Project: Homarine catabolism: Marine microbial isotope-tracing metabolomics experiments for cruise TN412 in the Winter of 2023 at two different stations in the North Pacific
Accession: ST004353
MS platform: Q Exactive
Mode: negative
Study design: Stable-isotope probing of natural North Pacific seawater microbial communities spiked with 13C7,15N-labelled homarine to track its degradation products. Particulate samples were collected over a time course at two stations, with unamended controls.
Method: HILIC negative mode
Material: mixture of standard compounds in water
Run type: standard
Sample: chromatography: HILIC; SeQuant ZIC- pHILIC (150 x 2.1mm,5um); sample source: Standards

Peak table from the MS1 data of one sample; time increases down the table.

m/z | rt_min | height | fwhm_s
201.078 | 21.64 | 7.6e4 | 7
114.019 | 21.64 | 7.5e4 | 17
173.046 | 21.64 | 7.2e4 | 13
140.046 | 21.64 | 7.2e4 | 18
173.082 | 21.64 | 6.9e4 | 19
108.056 | 21.64 | 6.4e4 | 13
216.089 | 21.64 | 6.1e4 | 14
76.987 | 21.64 | 5.0e4 | 6
188.057 | 21.64 | 5.0e4 | 6
135.030 | 21.64 | 4.3e4 | 13
86.024 | 21.66 | 1.9e5 | 19
98.024 | 21.66 | 1.7e5 | 18
138.066 | 21.66 | 1.7e5 | 9
82.040 | 21.66 | 1.6e5 | 9
162.067 | 21.66 | 1.5e5 | 9
90.009 | 21.66 | 1.1e5 | 15
74.024 | 21.66 | 9.9e4 | 10
67.029 | 21.66 | 9.4e4 | 16
99.019 | 21.66 | 9.3e4 | 11
150.030 | 21.66 | 7.5e4 | 16
72.008 | 21.66 | 6.8e4 | 20
98.035 | 21.66 | 6.2e4 | 20
134.071 | 21.66 | 6.0e4 | 20
294.937 | 21.66 | 4.3e4 | 13
119.060 | 21.66 | 4.1e4 | 7
157.086 | 21.66 | 3.9e4 | 7
61.017 | 21.67 | 8.4e4 | 13
196.928 | 21.67 | 5.6e4 | 21
234.945 | 21.67 | 3.4e4 | 14
61.027 | 21.71 | 5.6e4 | 5
117.928 | 21.71 | 4.3e4 | 12
214.939 | 21.72 | 5.9e4 | 8
352.896 | 21.77 | 3.5e4 | 7
61.002 | 21.80 | 1.9e5 | 8
246.915 | 21.80 | 4.6e4 | 8
169.098 | 21.80 | 4.2e4 | 7
294.937 | 21.80 | 3.9e4 | 21
222.915 | 21.80 | 3.4e4 | 7
61.036 | 21.81 | 7.8e4 | 25
294.913 | 21.81 | 2.5e4 | 8
238.891 | 21.83 | 3.7e4 | 6
148.051 | 21.84 | 6.7e4 | 35
212.963 | 21.84 | 4.9e4 | 25
95.024 | 21.86 | 5.6e4 | 34
131.035 | 21.86 | 5.4e4 | 19
93.008 | 21.86 | 5.3e4 | 25
166.951 | 21.86 | 3.8e4 | 24
137.035 | 21.86 | 3.6e4 | 7
76.981 | 21.88 | 4.7e4 | 12
61.017 | 21.89 | 1.7e5 | 19
328.925 | 21.89 | 3.3e4 | 11
61.005 | 21.91 | 5.0e4 | 12
107.024 | 21.91 | 4.3e4 | 12
157.011 | 21.91 | 4.2e4 | 13
121.040 | 21.91 | 3.7e4 | 9
237.124 | 21.91 | 3.2e4 | 7
186.933 | 21.92 | 1.3e5 | 111
130.040 | 21.92 | 3.9e4 | 8
141.000 | 21.94 | 1.1e5 | 16
61.027 | 21.94 | 9.0e4 | 16
272.942 | 21.95 | 5.2e4 | 6
107.043 | 21.97 | 4.4e4 | 8
71.013 | 21.98 | 4.2e4 | 8
214.939 | 21.98 | 3.6e4 | 8
227.922 | 22.00 | 4.3e4 | 7
121.028 | 22.02 | 1.4e5 | 73
226.918 | 22.02 | 3.5e4 | 7
200.911 | 22.03 | 5.3e4 | 40
95.979 | 22.03 | 3.4e4 | 11
124.051 | 22.05 | 3.0e4 | 7
61.115 | 22.06 | 1.6e5 | 28
211.278 | 22.06 | 4.6e4 | 32
272.942 | 22.09 | 3.8e4 | 14
146.024 | 22.11 | 5.1e4 | 50
123.055 | 22.11 | 4.4e4 | 6
157.051 | 22.11 | 2.6e4 | 11
118.040 | 22.12 | 4.5e4 | 9
100.039 | 22.12 | 2.8e4 | 9
234.945 | 22.14 | 4.0e4 | 7
117.928 | 22.14 | 3.4e4 | 15
226.918 | 22.16 | 4.2e4 | 11
141.000 | 22.19 | 1.3e5 | 34
121.051 | 22.20 | 6.9e4 | 16
163.062 | 22.20 | 6.5e4 | 19
178.975 | 22.20 | 4.0e4 | 16
71.013 | 22.20 | 3.9e4 | 7
169.098 | 22.22 | 4.0e4 | 31
194.924 | 22.25 | 4.2e4 | 10
137.035 | 22.25 | 4.2e4 | 16
114.935 | 22.25 | 2.8e4 | 7
226.924 | 22.28 | 3.0e4 | 8
166.951 | 22.30 | 4.7e4 | 6
110.035 | 22.30 | 3.7e4 | 7
214.939 | 22.30 | 3.3e4 | 11
212.963 | 22.31 | 4.1e4 | 26
82.040 | 22.33 | 3.1e4 | 10
118.040 | 22.33 | 2.3e4 | 6
328.925 | 22.34 | 4.8e4 | 8
96.008 | 22.34 | 3.6e4 | 6
61.027 | 22.36 | 7.1e4 | 13
